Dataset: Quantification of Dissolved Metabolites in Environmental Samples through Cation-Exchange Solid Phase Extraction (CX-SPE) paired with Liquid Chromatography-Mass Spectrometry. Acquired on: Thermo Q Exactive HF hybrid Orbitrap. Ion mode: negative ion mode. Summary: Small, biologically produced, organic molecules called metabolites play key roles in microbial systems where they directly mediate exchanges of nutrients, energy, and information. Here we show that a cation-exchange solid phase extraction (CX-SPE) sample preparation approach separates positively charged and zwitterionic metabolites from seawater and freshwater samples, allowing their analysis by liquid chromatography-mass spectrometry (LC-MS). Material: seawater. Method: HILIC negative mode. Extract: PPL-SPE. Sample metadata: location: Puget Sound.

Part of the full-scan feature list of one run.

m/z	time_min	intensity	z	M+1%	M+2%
148.051	8.26	2.1e6	-	-	-
163.062	8.26	1.9e6	-	-	-
130.040	8.26	1.8e6	-	-	-
134.035	8.26	1.7e6	-	-	-
147.067	8.26	1.7e6	-	-	-
122.035	8.26	1.6e6	-	-	-
159.067	8.26	1.6e6	-	-	-
173.083	8.26	1.5e6	-	-	-
136.051	8.26	1.5e6	-	-	-
175.062	8.26	1.4e6	-	-	-
90.009	8.26	1.3e6	-	-	-
186.078	8.26	1.1e6	-	-	-
92.024	8.26	1.1e6	-	-	-
108.019	8.26	1.0e6	-	-	-
150.067	8.26	1.0e6	-	-	-
105.045	8.26	9.8e5	-	-	-
189.078	8.26	9.7e5	-	-	-
162.067	8.26	9.5e5	-	-	-
135.067	8.26	9.5e5	-	-	-
202.073	8.26	9.4e5	-	-	-
172.062	8.26	9.0e5	-	-	-
225.089	8.26	8.6e5	-	-	-
179.057	8.26	8.6e5	-	-	-
95.024	8.26	8.3e5	-	-	-
198.078	8.26	8.3e5	-	-	-
146.071	8.26	8.2e5	-	-	-
65.013	8.26	8.1e5	-	-	-
96.959	8.26	8.1e5	-	-	-
177.078	8.26	8.0e5	-	-	-
81.045	8.26	7.7e5	-	-	-
123.055	8.26	7.7e5	-	-	-
160.062	8.26	7.7e5	-	-	-
68.013	8.26	7.5e5	-	-	-
124.051	8.26	7.0e5	-	-	-
206.047	8.26	6.9e5	-	-	-
161.046	8.26	6.9e5	-	-	-
144.056	8.26	6.6e5	-	-	-
149.046	8.26	6.6e5	-	-	-
108.056	8.26	6.2e5	-	-	-
119.024	8.26	6.2e5	-	-	-
184.062	8.26	6.2e5	-	-	-
97.040	8.26	5.9e5	-	-	-
134.071	8.26	5.7e5	-	-	-
201.078	8.26	5.7e5	-	-	-
138.066	8.26	5.5e5	-	-	-
256.086	8.26	5.4e5	-	-	-
110.035	8.26	5.3e5	-	-	-
191.093	8.26	5.2e5	-	-	-
133.040	8.26	5.2e5	-	-	-
104.024	8.26	5.1e5	-	-	-
98.024	8.26	5.0e5	-	-	-
187.062	8.26	4.9e5	-	-	-
173.046	8.26	4.8e5	-	-	-
174.078	8.26	4.7e5	-	-	-
210.078	8.26	4.6e5	-	-	-
190.073	8.26	4.5e5	-	-	-
185.083	8.26	4.4e5	-	-	-
160.051	8.26	4.4e5	-	-	-
93.008	8.26	4.4e5	-	-	-
72.992	8.26	4.2e5	-	-	-
135.056	8.26	4.1e5	-	-	-
94.040	8.26	4.0e5	-	-	-
183.067	8.26	4.0e5	-	-	-
222.765	8.26	4.0e5	-	-	-
151.062	8.26	4.0e5	-	-	-
146.035	8.26	3.9e5	-	-	-
111.055	8.26	3.9e5	-	-	-
125.035	8.26	3.8e5	-	-	-
161.083	8.26	3.7e5	-	-	-
228.089	8.26	3.6e5	-	-	-
301.889	8.27	4.8e5	-	-	-
95.979	8.29	1.4e6	-	-	-
252.884	8.29	1.3e6	-	-	-
303.887	8.29	5.4e5	-	-	-
107.035	8.32	6.4e6	-	-	-
132.056	8.32	3.7e6	1	7	-
121.051	8.32	2.8e6	-	-	-
145.051	8.32	2.2e6	-	-	-
171.067	8.32	1.6e6	-	-	-
133.051	8.32	1.5e6	-	-	-
120.056	8.32	1.5e6	1	5	-
131.035	8.32	1.4e6	-	-	-
118.040	8.32	1.4e6	-	-	-
157.051	8.32	1.3e6	-	-	-
130.040	8.32	1.2e6	-	-	-
148.051	8.32	1.2e6	-	-	-
159.067	8.32	1.2e6	-	-	-
163.062	8.32	1.2e6	-	-	-
134.035	8.32	1.1e6	-	-	-
66.009	8.32	1.1e6	-	-	-
173.083	8.32	1.0e6	-	-	-
147.067	8.32	8.5e5	-	-	-
122.035	8.32	7.9e5	-	-	-
186.078	8.32	7.7e5	-	-	-
90.009	8.32	7.5e5	-	-	-
175.062	8.32	7.2e5	-	-	-
200.094	8.32	7.0e5	-	-	-
172.062	8.32	6.1e5	-	-	-
135.067	8.32	5.8e5	-	-	-
189.078	8.32	5.7e5	-	-	-
